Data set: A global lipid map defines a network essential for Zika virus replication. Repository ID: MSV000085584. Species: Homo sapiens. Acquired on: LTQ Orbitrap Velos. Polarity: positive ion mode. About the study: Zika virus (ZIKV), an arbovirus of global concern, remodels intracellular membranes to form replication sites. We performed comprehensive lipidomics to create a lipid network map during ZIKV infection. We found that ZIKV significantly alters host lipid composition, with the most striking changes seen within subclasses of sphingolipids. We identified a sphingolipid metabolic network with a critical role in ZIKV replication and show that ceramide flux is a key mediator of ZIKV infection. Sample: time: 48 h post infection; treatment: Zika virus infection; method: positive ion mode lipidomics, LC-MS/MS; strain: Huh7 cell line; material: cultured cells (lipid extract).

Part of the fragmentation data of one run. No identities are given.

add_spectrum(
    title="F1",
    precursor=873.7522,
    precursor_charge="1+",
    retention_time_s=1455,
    peaks=[(104.107,4),(184.073,100),(185.077,28),(186.078,16),(274.971,3)]
)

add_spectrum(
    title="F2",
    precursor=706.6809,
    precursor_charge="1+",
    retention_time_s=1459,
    peaks=[(454.280,5),(579.519,31),(580.498,49),(581.461,9),(630.722,88),(648.643,100),(649.881,9),(651.493,6),(652.891,5),(688.654,15),(689.578,3)]
)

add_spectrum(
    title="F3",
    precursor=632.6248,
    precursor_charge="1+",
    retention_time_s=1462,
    peaks=[(264.284,60),(265.259,55),(266.270,14),(282.286,7),(283.285,6),(367.393,3),(601.668,14),(602.656,12),(613.655,100),(614.624,82),(632.618,6)]
)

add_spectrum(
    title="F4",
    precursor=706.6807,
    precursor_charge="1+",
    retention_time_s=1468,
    peaks=[(184.126,12),(185.140,6),(453.292,12),(454.251,6),(554.287,4),(579.382,36),(580.384,100),(581.437,12),(630.685,55),(642.773,4),(648.561,82),(649.544,9),(688.774,17),(689.778,11),(706.689,51)]
)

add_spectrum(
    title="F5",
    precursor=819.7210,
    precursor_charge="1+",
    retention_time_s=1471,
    peaks=[(184.082,100),(185.099,26),(186.078,9),(801.842,14)]
)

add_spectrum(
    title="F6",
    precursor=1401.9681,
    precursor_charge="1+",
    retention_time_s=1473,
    peaks=[(539.365,24),(545.211,35),(565.098,25),(573.536,41),(574.510,100),(575.811,34),(576.468,40),(579.092,29),(612.139,27),(809.554,22),(835.544,51),(853.711,24),(864.566,38),(975.648,24),(1217.094,51),(1355.133,50),(1383.236,29),(1383.992,23)]
)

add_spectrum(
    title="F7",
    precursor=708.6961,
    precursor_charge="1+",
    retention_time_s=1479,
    peaks=[(385.336,5),(409.328,60),(437.481,16),(463.377,12),(465.520,52),(491.434,22),(519.651,5),(521.608,21),(575.565,6),(582.523,7),(583.533,7),(603.396,15),(608.506,5),(650.680,100),(663.577,7),(672.527,13),(690.639,51),(691.587,31)]
)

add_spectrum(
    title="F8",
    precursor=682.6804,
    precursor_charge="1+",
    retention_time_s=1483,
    peaks=[(283.310,5),(297.278,54),(311.287,56),(325.405,5),(381.449,5),(383.297,14),(409.313,27),(411.474,8),(467.402,6),(577.583,21),(622.381,4),(624.743,28),(646.928,5),(647.735,7),(654.440,6),(664.049,11),(664.747,100),(665.752,9)]
)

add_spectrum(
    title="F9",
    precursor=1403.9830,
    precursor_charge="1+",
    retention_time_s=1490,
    peaks=[(521.689,8),(547.492,43),(575.632,29),(576.691,100),(577.586,51),(773.699,10),(795.669,16),(809.561,20),(811.550,9),(824.605,16),(831.662,7),(833.574,23),(854.600,23),(1194.509,6),(1219.009,16),(1231.972,15),(1253.968,11),(1344.789,14)]
)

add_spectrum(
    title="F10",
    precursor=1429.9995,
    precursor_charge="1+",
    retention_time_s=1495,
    peaks=[(575.505,40),(576.421,92),(577.519,60),(601.679,36),(602.560,71),(603.489,38),(837.383,40),(852.573,71),(853.534,77),(855.412,69),(857.644,33),(863.661,30),(876.307,30),(881.561,24),(882.708,23),(891.422,22),(1409.768,21),(1411.823,100)]
)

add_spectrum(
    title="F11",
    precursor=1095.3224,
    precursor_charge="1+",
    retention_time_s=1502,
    peaks=[(441.447,22),(494.290,11),(534.479,11),(786.742,24),(817.488,30),(825.841,35),(894.843,12),(1013.826,6),(1017.477,31),(1036.733,73),(1065.197,31),(1077.808,100)]
)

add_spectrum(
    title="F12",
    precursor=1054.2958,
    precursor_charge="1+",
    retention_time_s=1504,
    peaks=[(147.066,21),(149.045,63),(221.085,91),(222.083,22),(225.043,53),(239.095,28),(281.051,78),(282.051,25),(285.010,30),(299.062,45),(300.063,18),(341.018,57),(342.018,23),(355.070,100),(356.071,49),(359.029,42),(360.030,20),(415.037,29)]
)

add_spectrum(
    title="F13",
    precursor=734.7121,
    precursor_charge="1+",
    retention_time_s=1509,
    peaks=[(184.065,100),(349.159,8),(365.275,7),(366.301,9),(367.239,27),(432.302,7),(465.406,20),(467.457,10),(491.222,11),(493.426,7),(496.366,7),(593.586,11),(658.612,65),(670.714,8),(674.733,17),(676.661,67),(716.634,24),(717.547,14)]
)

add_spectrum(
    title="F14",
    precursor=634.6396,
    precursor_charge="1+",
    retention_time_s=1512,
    peaks=[(252.269,10),(253.272,12),(254.276,4),(264.269,74),(265.272,100),(266.275,32),(282.279,18),(283.283,23),(284.285,8),(369.393,3),(616.635,8),(634.642,6)]
)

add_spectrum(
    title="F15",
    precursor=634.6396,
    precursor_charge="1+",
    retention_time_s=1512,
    peaks=[(264.237,39),(265.218,48),(266.207,17),(282.223,5),(283.229,5),(369.382,5),(603.719,4),(604.618,16),(615.690,22),(616.612,100),(634.644,3)]
)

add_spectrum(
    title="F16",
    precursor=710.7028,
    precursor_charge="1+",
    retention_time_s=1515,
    peaks=[(297.284,7),(311.254,100),(325.273,63),(339.303,11),(343.245,25),(411.317,12),(437.412,20),(439.332,87),(465.391,68),(467.502,96),(493.417,91),(495.429,48),(521.519,25),(549.638,9),(634.692,15),(652.724,29),(692.681,18),(693.704,24)]
)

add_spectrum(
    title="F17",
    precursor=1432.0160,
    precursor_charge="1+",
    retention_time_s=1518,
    peaks=[(547.536,24),(575.625,100),(577.613,41),(580.768,21),(603.876,30),(604.780,18),(605.682,17),(829.187,17),(839.421,52),(851.451,46),(852.447,27),(854.502,25),(857.678,78),(864.733,20),(867.528,18),(885.607,82),(1347.980,27),(1403.208,29)]
)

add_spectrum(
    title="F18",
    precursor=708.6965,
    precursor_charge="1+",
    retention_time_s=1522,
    peaks=[(311.236,39),(313.296,9),(325.278,8),(341.197,54),(409.416,8),(413.409,9),(435.528,9),(437.472,38),(438.467,21),(449.540,9),(466.403,9),(491.557,8),(632.720,51),(649.979,16),(650.656,100),(673.470,95),(690.707,55),(691.564,86)]
)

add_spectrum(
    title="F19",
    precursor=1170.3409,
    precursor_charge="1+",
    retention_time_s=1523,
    peaks=[(518.336,38),(543.336,17),(545.400,44),(719.540,12),(747.700,13),(836.627,38),(837.957,50),(878.931,47),(880.801,53),(917.062,18),(937.704,27),(946.743,67),(1086.017,40),(1086.940,65),(1113.328,50),(1137.152,36),(1139.095,100),(1152.666,19)]
)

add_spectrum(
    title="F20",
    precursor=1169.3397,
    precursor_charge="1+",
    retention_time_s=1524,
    peaks=[(464.416,27),(517.269,59),(520.229,60),(544.564,38),(571.492,54),(593.328,21),(655.604,100),(813.507,59),(855.520,41),(861.959,33),(946.842,13),(1051.989,12),(1108.051,36),(1111.089,40),(1152.107,36),(1152.728,39)]
)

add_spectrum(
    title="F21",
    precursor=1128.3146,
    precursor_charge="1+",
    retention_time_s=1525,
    peaks=[(147.065,22),(149.045,84),(221.084,100),(222.085,21),(225.043,56),(239.095,38),(281.051,76),(282.051,21),(285.009,28),(299.062,51),(300.063,19),(341.018,58),(342.020,22),(355.071,82),(356.070,44),(359.029,53),(360.029,24),(415.038,30)]
)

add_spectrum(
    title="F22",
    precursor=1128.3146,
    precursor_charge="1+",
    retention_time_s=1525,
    peaks=[(147.066,14),(149.045,58),(167.055,8),(207.032,14),(221.084,92),(225.043,53),(239.095,32),(266.999,19),(281.051,74),(285.009,27),(299.062,58),(341.017,70),(344.976,12),(355.070,100),(359.028,61),(400.984,22),(415.036,36),(429.089,19)]
)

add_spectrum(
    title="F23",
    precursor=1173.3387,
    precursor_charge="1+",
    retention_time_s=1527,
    peaks=[(759.270,61),(804.594,46),(837.866,62),(853.965,33),(891.399,48),(912.665,51),(918.553,45),(920.080,32),(1030.724,53),(1062.811,30),(1074.683,36),(1096.127,59),(1114.513,26),(1115.737,33),(1127.802,73),(1147.050,29),(1154.976,100),(1155.870,37)]
)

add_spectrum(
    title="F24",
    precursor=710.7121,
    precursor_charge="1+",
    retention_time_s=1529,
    peaks=[(110.861,5),(122.149,6),(163.975,5),(175.085,6),(178.139,6),(212.208,6),(297.278,11),(311.295,100),(325.311,82),(341.206,9),(356.670,9),(443.030,8),(465.506,7),(493.432,11),(656.735,8)]
)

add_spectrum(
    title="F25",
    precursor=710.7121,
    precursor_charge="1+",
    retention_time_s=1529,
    peaks=[(297.342,21),(325.290,100),(341.280,11),(343.392,13),(411.492,12),(426.449,12),(437.431,9),(438.511,8),(465.523,17),(467.485,58),(493.446,14),(495.490,26),(605.687,8),(612.601,9),(652.801,60),(692.278,11),(692.994,27),(693.742,9)]
)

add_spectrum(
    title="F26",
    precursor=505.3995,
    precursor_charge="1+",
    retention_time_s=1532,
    peaks=[(193.202,11),(198.869,6),(205.057,10),(253.122,10),(281.232,10),(363.317,6),(431.353,6),(437.030,8),(446.170,9),(447.247,39),(449.470,6),(462.134,16),(462.788,6),(469.286,14),(477.415,10),(487.454,100),(488.303,31),(497.234,9)]
)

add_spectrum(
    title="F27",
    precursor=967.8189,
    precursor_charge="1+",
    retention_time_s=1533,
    peaks=[(683.517,36),(685.535,100),(711.494,6),(907.742,4)]
)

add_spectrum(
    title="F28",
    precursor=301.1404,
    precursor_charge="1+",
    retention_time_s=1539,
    peaks=[(117.101,19),(161.141,9),(175.012,21),(177.008,6),(191.088,13),(219.200,16),(226.917,9),(233.202,13),(239.133,11),(241.100,27),(242.266,26),(243.082,14),(245.230,72),(257.137,6),(260.249,6),(265.187,8),(267.335,11),(283.261,100)]
)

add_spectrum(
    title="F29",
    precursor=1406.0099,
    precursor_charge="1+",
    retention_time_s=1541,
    peaks=[(549.489,34),(575.462,67),(577.594,77),(782.496,38),(825.547,50),(841.645,38),(852.478,31),(853.430,56),(854.661,65),(855.477,47),(865.263,44),(1007.607,34),(1235.778,34),(1245.816,30),(1345.249,65),(1349.758,32),(1387.770,100),(1388.765,82)]
)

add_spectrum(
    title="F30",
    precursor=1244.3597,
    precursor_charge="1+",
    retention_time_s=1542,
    peaks=[(553.435,12),(612.677,22),(617.571,15),(837.710,10),(838.572,46),(896.867,71),(897.628,27),(922.795,19),(925.802,30),(941.457,11),(1082.750,19),(1163.808,13),(1177.782,39),(1186.832,41),(1196.979,36),(1202.012,11),(1226.912,100),(1227.990,23)]
)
